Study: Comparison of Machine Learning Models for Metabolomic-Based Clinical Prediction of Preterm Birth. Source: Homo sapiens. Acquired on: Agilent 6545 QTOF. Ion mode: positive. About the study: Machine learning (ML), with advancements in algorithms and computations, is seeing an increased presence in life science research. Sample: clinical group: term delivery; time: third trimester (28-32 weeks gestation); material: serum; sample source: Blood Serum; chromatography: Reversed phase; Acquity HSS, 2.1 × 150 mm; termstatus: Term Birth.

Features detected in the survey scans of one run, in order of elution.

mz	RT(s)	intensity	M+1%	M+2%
233.063	212	1.1e3	-	-
173.108	212	8.9e2	-	-
240.122	212	6.0e2	-	-
112.075	212	5.7e2	-	-
258.188	212	5.0e2	-	-
102.091	213	1.2e3	-	-
397.305	213	9.7e2	-	-
177.050	213	6.8e2	-	-
189.124	213	8.8e2	-	-
115.076	213	7.7e2	-	-
258.108	213	5.8e2	-	-
374.203	213	5.6e2	-	-
253.071	213	5.1e2	-	-
255.083	213	4.6e2	-	-
167.067	214	2.2e3	-	-
388.183	214	7.2e2	-	-
286.125	214	5.5e2	-	-
411.230	214	5.3e2	-	-
242.108	214	4.8e2	-	-
271.115	214	2.6e3	12	-
337.173	214	2.1e3	19	-
575.302	214	7.7e2	-	-
224.592	214	7.3e2	-	-
693.366	214	6.2e2	-	-
449.243	214	5.3e2	-	-
568.258	214	4.7e2	-	-
226.016	214	1.3e3	-	-
291.132	214	8.8e2	-	-
325.125	214	5.7e2	-	-
454.192	214	5.6e2	-	-
113.060	215	3.4e3	-	-
131.036	215	3.1e3	-	-
150.044	215	2.8e3	15	-
261.064	215	2.8e3	12	-
379.133	215	1.0e3	-	-
96.520	215	8.0e2	-	-
479.123	215	4.7e2	-	-
213.110	215	2.2e3	15	-
187.028	215	1.6e3	-	-
299.079	215	1.3e3	-	-
126.039	215	8.7e2	-	-
193.045	215	7.6e2	-	-
106.027	215	6.2e2	-	-
285.120	215	5.9e2	-	-
215.023	215	5.6e2	-	-
465.220	215	5.5e2	-	-
591.297	215	5.1e2	-	-
221.128	215	5.1e2	-	-
448.240	215	2.2e3	-	-
187.096	215	2.2e3	-	-
582.298	215	1.2e3	-	-
433.212	215	1.2e3	-	-
544.282	215	6.1e2	-	-
209.129	216	2.7e3	12	-
121.088	216	2.5e3	-	-
195.149	216	6.8e2	-	-
148.112	216	6.4e2	-	-
223.144	216	6.3e2	-	-
165.138	216	6.0e2	-	-
103.590	216	5.7e2	-	-
410.228	216	2.6e3	-	-
168.100	216	1.3e3	-	-
126.091	216	1.2e3	-	-
184.169	216	2.5e3	11	-
617.314	216	1.8e3	35	-
200.128	216	6.2e2	-	-
94.504	216	4.6e2	-	-
383.178	216	4.5e2	-	-
543.283	217	2.4e3	-	-
243.120	217	1.2e3	-	-
199.058	217	1.1e3	-	-
128.107	217	8.8e2	-	-
180.064	217	5.2e2	-	-
146.118	217	5.1e2	-	-
132.102	217	3.2e3	-	-
221.078	217	2.4e3	-	-
225.073	217	2.1e3	-	-
216.054	217	7.3e2	-	-
263.080	217	5.5e2	-	-
728.382	217	5.3e2	-	-
182.082	217	1.0e3	-	-
369.189	217	5.1e2	-	-
624.371	217	4.9e2	-	-
259.151	218	1.4e3	-	-
197.086	218	1.1e3	-	-
158.118	218	7.9e2	-	-
194.079	218	7.4e2	-	-
180.100	218	1.8e3	-	-
374.204	218	9.8e2	-	-
375.222	218	5.4e2	-	-
393.198	218	5.0e2	-	-
275.136	218	2.4e3	-	-
515.282	218	1.0e3	33	-
653.361	218	5.3e2	-	-
142.159	218	4.9e2	-	-
189.123	219	1.6e3	-	-
175.084	219	7.2e2	-	-
556.308	219	9.2e2	-	-
222.076	219	5.4e2	-	-
215.089	219	2.8e3	-	-
437.225	219	1.2e3	-	-
198.083	220	3.1e3	-	-
413.215	220	3.0e3	24	-
227.175	220	2.7e3	14	-
245.099	220	2.6e3	-	-
198.044	220	2.1e3	-	-
117.549	220	2.1e3	-	-
106.041	220	9.3e2	-	-
357.211	220	7.5e2	-	-
441.163	220	7.2e2	-	-
161.058	220	4.6e2	-	-
249.157	220	2.6e3	17	-
102.091	220	2.3e3	-	-
122.546	220	5.4e2	-	-
125.536	220	5.0e2	-	-
171.099	221	2.0e3	-	-
97.036	221	1.7e3	-	-
212.128	221	4.8e2	-	-
207.063	221	9.1e2	-	-
172.097	221	7.7e2	-	-
153.103	221	4.8e2	-	-
213.073	221	9.9e2	-	-
344.157	222	1.9e3	-	-
184.097	222	1.2e3	-	-
272.185	222	9.0e2	-	-
158.096	222	7.3e2	-	-
265.115	222	7.0e2	-	-
101.949	222	5.8e2	-	-
283.174	223	9.1e2	-	-
238.105	223	1.3e3	-	-
300.202	223	1.2e3	-	-
161.064	223	6.9e2	-	-
112.075	223	6.8e2	-	-
136.046	223	1.5e3	-	-
297.094	223	8.0e2	-	-
142.054	223	7.9e2	-	-
99.080	223	6.0e2	-	-
521.294	223	5.9e2	-	-
259.114	223	5.1e2	-	-
122.045	224	2.4e3	-	-
110.535	224	1.7e3	-	-
180.578	224	8.8e2	-	-
90.023	224	8.1e2	-	-
206.088	224	6.5e2	-	-
114.055	224	5.7e2	-	-
200.164	224	3.3e3	13	-
225.043	224	2.8e3	-	-
335.157	224	2.2e3	-	-
163.073	224	2.1e3	-	-
249.070	224	1.6e3	-	-
130.030	224	1.2e3	-	-
131.551	224	7.3e2	-	-
192.073	224	6.7e2	-	-
102.032	224	6.6e2	-	-
127.041	224	6.3e2	-	-
338.134	224	6.1e2	-	-
230.107	224	4.5e2	-	-
169.086	224	1.8e3	-	-
187.096	224	1.4e3	-	-
156.138	224	1.1e3	-	-
151.075	224	1.0e3	-	-
142.544	224	9.2e2	-	-
243.054	224	8.3e2	-	-
271.052	224	5.1e2	-	-
133.538	225	9.3e2	-	-
333.177	225	5.7e2	-	-
182.079	225	4.8e2	-	-
653.362	225	2.3e3	-	-
365.177	225	1.2e3	-	-
226.111	225	8.3e2	-	-
252.133	225	4.9e2	-	-
352.222	226	1.3e3	-	-
249.157	226	2.0e3	-	-
159.112	226	1.5e3	-	-
239.139	226	2.7e3	13	-
245.099	226	1.6e3	-	-
499.251	226	1.3e3	-	-
154.085	226	1.2e3	-	-
277.095	226	6.0e2	-	-
319.135	227	2.2e3	13	-
471.257	227	4.6e2	-	-
140.107	227	2.2e3	-	-
185.079	227	2.3e3	-	-
211.144	227	9.8e2	-	-
266.136	227	5.6e2	-	-
318.178	227	4.8e2	-	-
237.109	228	5.1e2	-	-
155.107	228	5.0e2	-	-
90.008	228	8.6e2	-	-
804.433	228	4.8e2	-	-
520.261	228	4.6e2	-	-
388.183	228	1.6e3	-	-
168.100	228	1.5e3	-	-
193.084	228	1.3e3	-	-
617.314	228	1.2e3	30	-
432.209	228	1.2e3	-	-
410.227	228	7.5e2	-	-
236.089	228	7.5e2	-	-
556.309	229	1.2e3	-	-
144.102	229	1.1e3	-	-
195.062	229	4.7e2	-	-
259.115	229	4.5e2	-	-
221.078	229	3.5e3	13	-
205.084	229	2.0e3	-	-
171.113	229	1.9e3	-	-
125.107	229	7.6e2	-	-
431.233	229	2.1e3	26	-
344.157	229	1.3e3	-	-
501.267	229	1.1e3	-	-
283.115	229	7.1e2	-	-
273.129	229	5.3e2	-	-
177.052	229	5.2e2	-	-
102.091	230	2.1e3	-	-
158.154	230	1.5e3	-	-
295.128	230	1.0e3	-	-
464.235	230	1.0e3	-	-
174.058	230	9.8e2	-	-
272.122	230	9.0e2	-	-
315.147	230	7.9e2	53	-
197.078	230	2.1e3	-	-
156.102	230	6.6e2	-	-
197.128	230	6.3e2	-	-
184.032	230	5.0e2	-	-
139.075	230	4.6e2	-	-
182.034	230	1.7e3	-	-
240.121	230	9.5e2	-	-
162.049	230	4.5e2	-	-
243.120	231	3.3e3	11	-
188.070	231	2.4e3	17	-
169.133	231	2.2e3	-	-
160.052	231	1.5e3	-	-
111.080	231	5.4e2	-	-
246.170	231	3.0e3	-	-
361.172	231	1.4e3	-	-
125.986	231	1.2e3	-	-
291.132	231	9.9e2	-	-
505.301	231	2.9e3	31	-
490.251	231	9.3e2	-	-
243.083	231	7.3e2	-	-
360.188	231	7.0e2	-	-
294.133	231	6.5e2	-	-
281.133	231	6.3e2	-	-
461.274	231	4.9e2	-	-
217.105	231	4.9e2	-	-
270.130	232	1.1e3	-	-
215.089	232	8.7e2	-	-
307.127	232	7.6e2	-	-
575.303	232	5.6e2	-	-
295.078	232	9.1e2	-	-
287.137	232	5.3e2	-	-
168.019	232	5.1e2	-	-
269.654	232	4.6e2	-	-
524.283	232	1.3e3	33	-
408.248	232	6.6e2	-	-
158.118	233	4.5e2	-	-
193.047	233	2.1e3	-	-
195.099	233	2.0e3	-	-
180.100	233	1.8e3	-	-
256.024	233	5.7e2	-	-
195.063	233	5.1e2	-	-
299.145	233	1.2e3	-	-
123.117	233	5.7e2	-	-
242.175	234	3.4e3	15	-
250.084	234	1.7e3	-	-
138.091	234	1.5e3	-	-
171.065	234	8.3e2	-	-
122.054	234	7.2e2	-	-
224.163	234	1.1e3	-	-
181.084	234	3.2e3	-	-
330.178	235	2.7e3	16	-
194.079	235	7.6e2	-	-
152.107	235	4.9e2	-	-
240.158	235	4.6e2	-	-
208.094	235	1.6e3	-	-
179.127	235	9.5e2	-	-
258.206	235	5.8e2	-	-
352.221	236	7.0e2	-	-
437.224	236	6.1e2	-	-
289.125	236	2.3e3	-	-
144.102	236	2.0e3	-	-
125.107	236	9.5e2	-	-
338.192	236	8.9e2	-	-
125.541	236	7.8e2	-	-
88.039	236	7.4e2	-	-
191.029	236	7.0e2	-	-
213.073	236	7.0e2	-	-
280.122	236	6.2e2	-	-
232.123	236	4.5e2	-	-
125.059	236	3.4e3	-	-
214.007	236	1.9e3	-	-
521.295	236	1.4e3	28	-
147.042	236	1.3e3	-	-
296.080	236	4.8e2	-	-
194.117	237	3.4e3	13	-
245.126	237	2.5e3	-	-
122.096	237	1.5e3	-	-
225.159	237	1.4e3	-	-
323.112	237	4.9e2	-	-
178.083	237	2.0e3	-	-
146.055	237	8.2e2	-	-
327.200	237	6.2e2	-	-
182.116	237	5.2e2	-	-
121.538	237	4.7e2	-	-
109.064	237	4.7e2	-	-
255.170	237	3.0e3	16	-
176.068	237	2.5e3	-	-
344.227	237	1.9e3	-	-
488.271	237	1.7e3	25	-
409.203	237	1.1e3	-	-
256.115	237	1.1e3	-	-
128.070	237	7.9e2	-	-
303.131	237	7.7e2	-	-
247.078	237	4.9e2	-	-
386.154	237	4.5e2	-	-
192.063	238	2.3e3	-	-
202.048	238	9.2e2	-	-
124.076	238	6.5e2	-	-
531.313	238	5.8e2	-	-
413.214	238	5.3e2	-	-
205.084	238	4.6e2	-	-
345.177	238	2.8e3	19	-
444.245	238	7.5e2	-	-
170.081	238	7.2e2	-	-
263.074	238	7.0e2	-	-
88.509	238	6.1e2	-	-
269.185	238	8.2e2	-	-
472.241	238	7.3e2	-	-
203.029	238	4.9e2	-	-
211.057	238	4.9e2	-	-
499.251	239	2.4e3	21	-
387.206	239	5.5e2	-	-
654.346	239	2.6e3	-	-
478.251	239	1.8e3	-	-
183.100	239	1.6e3	-	-
239.136	239	1.5e3	-	-
154.086	239	7.2e2	-	-
471.256	239	5.2e2	-	-
632.363	239	4.5e2	-	-
559.308	239	2.7e3	-	-
275.139	239	2.5e3	-	-
543.278	239	1.8e3	-	-
90.507	239	1.3e3	-	-
183.063	239	1.2e3	-	-
686.371	239	6.1e2	-	-
361.173	239	4.9e2	-	-
764.430	240	1.5e3	-	-
189.013	240	1.0e3	-	-
427.230	240	7.7e2	-	-
487.769	240	5.2e2	-	-
442.230	240	4.9e2	-	-
386.204	240	2.6e3	-	-
151.073	240	1.9e3	-	-
154.050	240	1.6e3	-	-
299.139	240	6.4e2	-	-
631.330	240	5.5e2	-	-
529.769	240	4.8e2	-	-
175.034	240	3.1e3	17	-
335.157	240	8.2e2	-	-
603.334	240	6.5e2	-	-
531.283	240	5.7e2	-	-
95.086	240	5.1e2	-	-
113.096	241	9.3e2	-	-
557.293	241	8.0e2	-	-
219.110	241	4.5e2	-	-
305.148	241	1.0e3	-	-
560.311	241	7.0e2	-	-
390.248	241	1.8e3	25	-
363.161	241	1.5e3	-	-
179.067	241	1.3e3	-	-
728.382	241	1.2e3	40	-
301.151	241	1.1e3	-	-
199.058	241	8.0e2	-	-
473.271	241	5.4e2	-	-
290.157	241	5.1e2	-	-
255.120	242	1.3e3	-	-
208.094	242	1.2e3	-	-
548.292	242	7.2e2	-	-
192.100	242	1.2e3	-	-
176.105	242	8.4e2	-	-
204.099	242	7.7e2	-	-
287.145	242	6.6e2	-	-
297.128	242	4.6e2	-	-
657.364	243	2.8e3	18	-
156.102	243	1.2e3	-	-
270.190	243	5.8e2	-	-
317.154	243	5.0e2	-	-
196.058	243	1.9e3	-	-
180.100	243	1.9e3	-	-
167.067	243	1.8e3	-	-
253.162	243	5.8e2	-	-
190.084	243	1.2e3	-	-
667.377	243	1.1e3	-	-
213.073	243	8.0e2	-	-
152.107	244	7.4e2	-	-
536.270	244	6.8e2	47	-
499.287	244	4.9e2	-	-
463.290	244	1.4e3	25	-
169.084	244	7.6e2	-	-
543.306	244	6.5e2	-	-
524.283	244	2.4e3	28	-
